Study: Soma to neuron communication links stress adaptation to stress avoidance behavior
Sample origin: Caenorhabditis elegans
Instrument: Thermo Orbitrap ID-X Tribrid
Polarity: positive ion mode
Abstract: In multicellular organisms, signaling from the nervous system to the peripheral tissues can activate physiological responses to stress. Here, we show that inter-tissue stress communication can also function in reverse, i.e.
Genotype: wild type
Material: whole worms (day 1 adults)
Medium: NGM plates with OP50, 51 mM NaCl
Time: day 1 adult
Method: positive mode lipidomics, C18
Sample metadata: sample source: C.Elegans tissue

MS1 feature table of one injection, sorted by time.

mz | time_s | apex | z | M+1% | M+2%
634.295 | 57 | 6.2e5 | 1 | 27 | -
288.253 | 57 | 5.7e5 | - | - | -
598.374 | 57 | 5.2e5 | - | - | -
515.395 | 57 | 4.2e5 | - | - | -
868.553 | 57 | 4.0e5 | 1 | 31 | -
299.185 | 57 | 3.7e5 | - | - | -
279.195 | 57 | 3.4e5 | - | - | -
730.443 | 57 | 3.4e5 | - | - | -
253.143 | 57 | 3.2e5 | - | - | -
334.222 | 57 | 3.1e5 | - | - | -
309.206 | 57 | 2.6e5 | - | - | -
285.206 | 57 | 2.4e5 | - | - | -
318.264 | 57 | 2.1e5 | - | - | -
297.169 | 57 | 2.1e5 | - | - | -
280.191 | 57 | 2.1e5 | - | - | -
370.259 | 57 | 2.0e5 | - | - | -
699.391 | 57 | 2.0e5 | - | - | -
619.284 | 58 | 2.0e6 | 1 | 36 | -
621.372 | 58 | 5.7e5 | 1 | 42 | -
267.195 | 58 | 5.6e5 | - | - | -
605.286 | 58 | 4.9e5 | - | - | -
262.201 | 58 | 4.3e5 | - | - | -
325.237 | 58 | 3.2e5 | - | - | -
467.250 | 58 | 3.0e5 | - | - | -
527.369 | 58 | 3.0e5 | - | - | -
450.270 | 58 | 2.1e5 | - | - | -
255.195 | 60 | 1.1e6 | 1 | 15 | -
574.286 | 60 | 9.8e5 | 1 | 41 | -
368.352 | 60 | 5.3e5 | - | - | -
287.175 | 60 | 4.5e5 | - | - | -
311.222 | 60 | 3.7e5 | - | - | -
279.093 | 60 | 3.1e5 | - | - | -
339.253 | 60 | 2.9e5 | - | - | -
300.253 | 60 | 2.9e5 | - | - | -
313.201 | 60 | 2.3e5 | - | - | -
357.049 | 60 | 2.2e5 | - | - | -
314.269 | 60 | 2.0e5 | - | - | -
408.223 | 60 | 1.9e5 | - | - | -
419.301 | 62 | 6.0e5 | - | - | -
330.264 | 62 | 4.9e5 | - | - | -
698.389 | 62 | 4.8e5 | - | - | -
257.211 | 62 | 3.4e5 | - | - | -
701.380 | 62 | 2.8e5 | 1 | 58 | -
337.237 | 62 | 2.7e5 | - | - | -
335.258 | 62 | 2.4e5 | - | - | -
326.232 | 62 | 2.4e5 | - | - | -
387.180 | 62 | 2.2e5 | - | - | -
350.217 | 62 | 2.1e5 | - | - | -
406.280 | 62 | 2.0e5 | - | - | -
295.154 | 62 | 1.8e5 | - | - | -
463.364 | 63 | 2.1e6 | 1 | 36 | -
419.775 | 63 | 1.2e6 | 2 | 63 | -
838.542 | 63 | 1.0e6 | 1 | 39 | -
328.285 | 63 | 3.7e5 | - | - | -
324.326 | 63 | 3.6e5 | - | - | -
340.212 | 63 | 3.0e5 | - | - | -
317.136 | 63 | 2.6e5 | - | - | -
354.264 | 63 | 2.3e5 | - | - | -
360.202 | 63 | 2.1e5 | - | - | -
477.380 | 65 | 1.6e6 | 1 | 23 | -
277.143 | 65 | 1.2e6 | 1 | 23 | -
504.348 | 65 | 1.1e6 | 2 | 76 | -
452.226 | 65 | 5.2e5 | - | - | -
269.211 | 65 | 4.9e5 | - | - | -
447.257 | 65 | 4.7e5 | - | - | -
321.242 | 65 | 4.6e5 | - | - | -
435.333 | 65 | 3.6e5 | - | - | -
353.269 | 65 | 2.9e5 | - | - | -
339.216 | 65 | 2.0e5 | - | - | -
400.306 | 65 | 1.9e5 | - | - | -
343.282 | 65 | 1.8e5 | - | - | -
421.317 | 66 | 2.1e6 | 1 | 27 | -
472.269 | 66 | 6.0e5 | - | - | -
434.312 | 66 | 5.7e5 | - | - | -
398.241 | 66 | 5.6e5 | - | - | -
297.133 | 66 | 5.2e5 | - | - | -
460.290 | 66 | 5.1e5 | - | - | -
283.227 | 66 | 4.3e5 | - | - | -
267.159 | 66 | 3.1e5 | - | - | -
366.248 | 66 | 2.2e5 | - | - | -
299.121 | 66 | 2.1e5 | - | - | -
272.149 | 66 | 1.9e5 | - | - | -
449.348 | 66 | 1.9e5 | - | - | -
489.304 | 68 | 1.1e6 | - | - | -
502.265 | 68 | 6.9e5 | - | - | -
453.209 | 68 | 6.0e5 | - | - | -
501.296 | 68 | 5.9e5 | - | - | -
340.248 | 68 | 5.9e5 | - | - | -
520.275 | 68 | 4.8e5 | - | - | -
281.211 | 68 | 4.5e5 | - | - | -
460.247 | 68 | 4.1e5 | - | - | -
485.238 | 68 | 3.5e5 | - | - | -
464.302 | 68 | 3.3e5 | - | - | -
812.445 | 68 | 3.0e5 | - | - | -
344.207 | 68 | 2.7e5 | - | - | -
341.232 | 68 | 2.3e5 | - | - | -
399.207 | 68 | 1.9e5 | - | - | -
367.248 | 68 | 1.8e5 | - | - | -
448.254 | 69 | 1.5e6 | 1 | 20 | -
432.222 | 69 | 9.2e5 | - | - | -
